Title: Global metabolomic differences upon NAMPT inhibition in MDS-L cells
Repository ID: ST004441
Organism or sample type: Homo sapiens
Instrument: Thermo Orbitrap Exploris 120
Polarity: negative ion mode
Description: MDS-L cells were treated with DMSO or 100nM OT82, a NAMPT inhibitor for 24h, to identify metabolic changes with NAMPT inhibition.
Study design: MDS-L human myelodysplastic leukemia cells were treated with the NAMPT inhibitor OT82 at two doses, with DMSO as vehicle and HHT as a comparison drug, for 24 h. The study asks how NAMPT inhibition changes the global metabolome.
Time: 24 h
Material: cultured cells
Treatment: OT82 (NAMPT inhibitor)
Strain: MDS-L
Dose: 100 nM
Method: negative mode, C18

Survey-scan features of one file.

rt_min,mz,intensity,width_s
2.52,79.018,3.3e4,3
2.53,301.217,2.2e5,2
2.53,93.021,1.6e5,125
2.53,117.933,6.9e4,2
2.53,171.832,3.8e4,11
2.53,120.032,1.5e5,176
2.53,447.236,5.1e4,3
2.53,74.025,4.3e4,5
2.53,71.014,3.9e4,22
2.54,145.027,4.8e4,12
2.54,165.041,4.5e4,2
2.54,135.043,4.0e4,12
2.54,211.988,3.6e4,2
2.54,73.030,3.0e4,2
2.54,275.114,2.7e4,2
2.54,239.060,3.1e5,2
2.54,223.028,1.2e5,1
2.54,240.059,5.0e4,1
2.54,121.944,3.8e4,11
2.54,678.450,3.0e4,2
2.54,121.039,2.5e4,3
2.55,497.093,5.3e4,1
2.55,181.018,3.1e4,2
2.55,115.076,2.9e4,4
2.55,251.202,4.1e4,2
2.55,68.002,3.1e4,4
2.55,112.999,4.4e4,2
2.55,527.199,3.8e4,2
2.55,210.044,2.6e4,2
2.56,593.373,3.0e5,48
2.56,297.243,2.6e5,3
2.56,669.298,1.4e5,6
2.56,215.056,7.9e4,9
2.56,612.386,7.6e4,21
2.56,214.189,7.5e4,2
2.56,489.269,5.7e4,3
2.56,256.846,5.2e4,4
2.56,157.872,4.9e4,4
2.56,117.020,4.1e4,8
2.56,185.044,3.9e4,5
2.56,470.287,3.8e4,6
2.56,378.294,3.4e4,4
2.56,242.176,3.4e4,3
2.56,211.134,2.8e4,4
2.56,543.481,2.5e5,1
2.56,613.560,1.3e5,17
2.56,716.524,5.1e4,13
2.56,779.571,4.9e4,3
2.56,792.576,4.6e4,4
2.56,248.973,4.5e4,15
2.56,687.578,4.1e4,5
2.56,671.350,4.0e4,9
2.56,115.921,3.8e4,5
2.56,445.248,3.8e4,7
2.56,746.512,3.6e4,2
2.56,671.297,3.1e4,4
2.56,780.520,2.9e4,1
2.57,339.291,1.4e5,2
2.57,157.051,1.2e5,55
2.57,174.887,7.1e4,3
2.57,95.952,5.9e4,3
2.57,383.317,4.2e4,3
2.57,343.140,3.9e4,4
2.57,162.914,3.5e4,6
2.57,112.923,3.4e4,3
2.57,171.030,2.9e4,1
2.57,426.315,2.8e4,5
2.57,187.098,1.1e5,9
2.57,194.906,4.1e4,2
2.57,445.336,3.9e4,2
2.57,542.301,3.7e4,9
2.57,627.539,3.7e4,2
2.57,705.571,3.5e4,8
2.57,213.113,3.2e4,2
2.58,367.270,7.1e4,11
2.58,317.161,4.1e4,16
2.58,241.996,4.0e4,3
2.58,82.029,2.8e4,2
2.58,325.079,9.3e4,1
2.58,762.585,4.8e4,4
2.58,122.024,4.0e4,7
2.58,279.164,3.6e4,5
2.58,472.267,3.4e4,3
2.58,137.941,2.8e4,2
2.59,597.368,4.3e4,7
2.59,288.778,3.3e4,8
2.59,215.129,3.0e4,2
2.59,143.021,2.5e4,2
2.59,753.227,3.3e5,2
2.59,678.297,1.1e5,2
2.59,369.259,5.0e4,20
2.59,473.283,2.9e4,1
2.59,329.124,2.5e4,2
2.60,681.296,3.0e5,2
2.60,251.202,6.2e4,2
2.60,315.181,2.9e4,2
2.60,80.002,4.6e4,4
2.60,315.145,4.1e4,5
2.60,431.320,3.2e4,1
2.60,754.230,1.4e5,2
2.60,185.045,6.0e4,4
2.60,146.908,4.5e4,11
2.60,143.108,3.4e4,2
2.60,116.035,3.1e4,5
2.61,615.360,1.1e5,16
2.61,657.528,9.8e4,1
2.61,466.310,6.7e4,3
2.61,115.004,5.3e4,4
2.61,501.398,4.6e4,19
2.61,128.942,4.3e4,9
2.61,507.191,3.9e4,3
2.61,409.262,3.8e4,7
2.61,289.093,3.8e4,2
2.61,134.047,3.6e4,3
2.61,647.306,3.1e4,7
2.61,517.394,6.5e4,3
2.61,223.020,5.8e4,20
2.61,569.497,4.9e4,3
2.61,227.129,4.4e4,29
2.61,225.113,4.2e4,2
2.61,405.304,4.1e4,3
2.61,255.197,3.5e4,2
2.61,445.336,3.3e4,7
2.61,887.562,3.2e4,3
2.61,111.009,2.6e4,2
2.62,136.863,3.0e5,60
2.62,87.009,2.6e5,39
2.62,285.244,2.1e5,3
2.62,99.926,1.8e5,18
2.62,239.202,1.6e5,3
2.62,110.976,1.0e5,23
2.62,189.040,9.7e4,12
2.62,159.942,7.3e4,4
2.62,271.082,5.5e4,15
2.62,169.051,4.8e4,4
2.62,579.358,4.5e4,2
2.62,538.377,4.0e4,15
2.62,451.325,3.9e4,8
2.62,247.082,3.9e4,3
2.62,285.134,3.6e4,14
2.62,513.355,3.6e4,9
2.62,301.093,3.5e4,9
2.62,211.060,3.4e4,7
2.62,145.039,3.2e4,7
2.62,79.030,3.2e4,2
2.62,861.549,3.2e4,2
2.62,247.119,2.9e4,4
2.62,163.040,8.4e4,3
2.62,285.098,5.1e4,4
2.62,616.357,4.4e4,3
2.62,206.960,3.9e4,5
2.62,233.103,3.5e4,2
2.62,818.592,3.1e4,2
2.63,311.981,4.0e4,4
2.63,225.796,4.0e4,13
2.63,378.294,3.6e4,9
2.63,157.872,5.1e4,6
2.63,355.285,2.9e4,2
2.63,119.024,2.8e4,1
2.63,215.051,2.6e4,2
2.64,487.268,4.5e4,2
2.64,269.212,4.2e4,2
2.64,182.989,4.1e4,2
2.64,122.024,3.1e4,4
2.64,165.056,2.6e4,4
2.64,701.539,4.5e4,10
2.64,479.356,3.7e4,5
2.64,249.153,3.5e4,3
2.64,117.019,3.1e4,18
2.64,197.082,3.0e4,4
2.64,283.119,2.9e4,2
2.64,241.217,1.7e5,3
2.64,366.221,5.4e4,4
2.64,835.534,4.2e4,2
2.64,171.030,4.1e4,15
2.64,66.018,3.7e4,4
2.64,569.283,2.7e4,2
2.65,327.254,4.7e4,5
2.65,227.056,3.6e4,7
2.65,213.113,2.9e4,2
2.65,279.164,2.9e4,2
2.65,143.071,1.4e5,28
2.65,571.513,7.4e4,3
2.65,239.093,4.7e4,7
2.65,241.996,4.4e4,5
2.65,671.297,3.7e4,5
2.65,160.911,3.6e4,5
2.65,143.021,3.6e4,5
2.65,135.045,3.1e4,2
2.65,315.181,2.7e4,2
2.65,112.923,2.6e4,3
2.65,845.637,2.6e4,2
2.66,98.025,6.5e4,11
2.66,80.002,4.6e4,9
2.66,136.991,4.4e4,16
2.66,137.024,4.3e4,43
2.66,145.027,3.7e4,5
2.66,207.106,2.6e4,2
2.66,261.098,5.0e4,12
2.66,185.045,4.5e4,3
